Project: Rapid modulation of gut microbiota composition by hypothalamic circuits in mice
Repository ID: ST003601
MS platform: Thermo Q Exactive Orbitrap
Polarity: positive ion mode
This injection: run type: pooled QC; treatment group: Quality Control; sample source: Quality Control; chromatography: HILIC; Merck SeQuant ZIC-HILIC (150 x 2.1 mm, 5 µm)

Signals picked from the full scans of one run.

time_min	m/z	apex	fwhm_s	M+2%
13.76	123.055	1.1e6	54	-
13.81	86.096	1.4e6	13	-
13.81	94.062	1.3e6	13	-
13.81	437.250	3.3e5	16	-
13.81	91.052	3.0e5	13	-
13.81	138.116	2.6e5	13	-
13.81	142.948	1.9e5	51	-
13.81	372.224	1.7e5	19	-
13.81	283.101	1.4e5	16	-
13.81	87.044	1.3e5	16	-
13.81	204.087	1.2e5	77	-
13.81	121.081	1.1e5	10	-
13.81	110.059	1.1e5	26	-
13.81	324.059	9.9e4	16	-
13.81	130.123	9.3e4	401	-
13.81	430.302	7.7e4	26	-
13.81	119.083	7.6e4	19	-
13.81	178.123	5.3e4	195	-
13.81	228.134	4.8e4	54	-
13.81	373.314	4.1e4	32	-
13.81	95.024	3.4e4	41	-
13.81	148.080	3.0e4	35	-
13.87	144.982	1.1e6	131	-
13.87	141.113	1.1e6	26	-
13.87	136.048	5.4e5	61	-
13.87	61.029	2.7e5	16	-
13.87	329.193	2.4e5	13	-
13.87	376.296	1.9e5	189	-
13.87	374.182	1.8e5	13	-
13.87	142.026	1.4e5	61	-
13.87	114.035	1.3e5	26	-
13.87	348.070	1.1e5	45	-
13.87	114.055	1.1e5	42	-
13.87	133.097	1.0e5	131	-
13.87	142.061	9.9e4	134	-
13.87	352.296	9.5e4	227	-
13.87	213.124	6.6e4	48	-
13.87	149.071	6.1e4	138	-
13.87	152.022	5.5e4	80	-
13.87	190.144	5.3e4	102	-
13.87	189.102	4.9e4	32	-
13.87	127.050	4.6e4	138	-
13.87	172.097	4.2e4	16	-
13.87	210.112	4.1e4	32	-
13.87	103.955	4.0e4	51	-
13.87	174.128	4.0e4	22	-
13.87	400.321	3.4e4	26	-
13.92	123.055	1.0e6	13	-
13.92	193.082	7.3e5	10	-
13.92	234.108	5.9e5	19	-
13.92	114.063	5.7e5	74	-
13.92	345.249	9.2e4	32	-
13.92	560.318	7.8e4	19	-
13.92	83.068	5.0e4	61	-
13.92	227.925	4.3e4	19	-
13.92	406.295	4.0e4	19	-
13.92	282.119	3.9e4	57	-
13.92	476.306	3.4e4	41	-
13.97	245.186	2.7e5	16	-
13.97	303.145	2.7e5	13	-
13.97	81.042	1.4e5	83	-
13.97	294.129	8.0e4	19	-
14.03	425.250	1.6e5	13	-
14.03	97.063	4.2e4	35	-
14.08	227.125	1.1e6	64	-
14.08	359.265	4.1e5	29	-
14.08	340.198	2.1e5	19	-
14.08	114.033	2.0e5	83	-
14.08	247.103	1.3e5	13	-
14.08	209.946	1.0e5	51	-
14.08	107.060	5.1e4	67	-
14.08	186.087	4.8e4	32	-
14.08	267.171	4.3e4	38	-
14.08	234.956	3.8e4	19	-
14.08	183.975	3.4e4	16	-
14.08	217.105	2.8e4	26	-
14.13	460.313	2.3e5	13	-
14.13	379.146	1.3e5	13	-
14.13	391.237	1.0e5	16	-
14.13	146.165	7.7e4	70	-
14.13	228.650	6.0e4	16	-
14.19	456.293	1.5e5	16	-
14.19	90.977	1.2e5	54	-
14.19	363.205	8.9e4	13	-
14.24	61.040	4.2e5	61	-
14.24	441.245	7.1e4	22	-
14.24	486.303	6.0e4	19	-
14.24	192.944	3.3e4	41	-
14.29	301.187	2.2e5	13	-
14.29	370.208	1.1e5	22	-
14.29	545.304	1.0e5	13	-
14.29	306.279	1.0e5	173	-
14.29	142.086	9.2e4	80	-
14.29	158.964	7.0e4	51	-
14.29	584.087	5.4e4	13	-
14.29	115.050	5.1e4	125	-
14.29	166.123	4.7e4	160	-
14.29	271.075	4.1e4	38	-
14.29	114.083	3.9e4	32	-
14.29	68.045	3.3e4	16	-
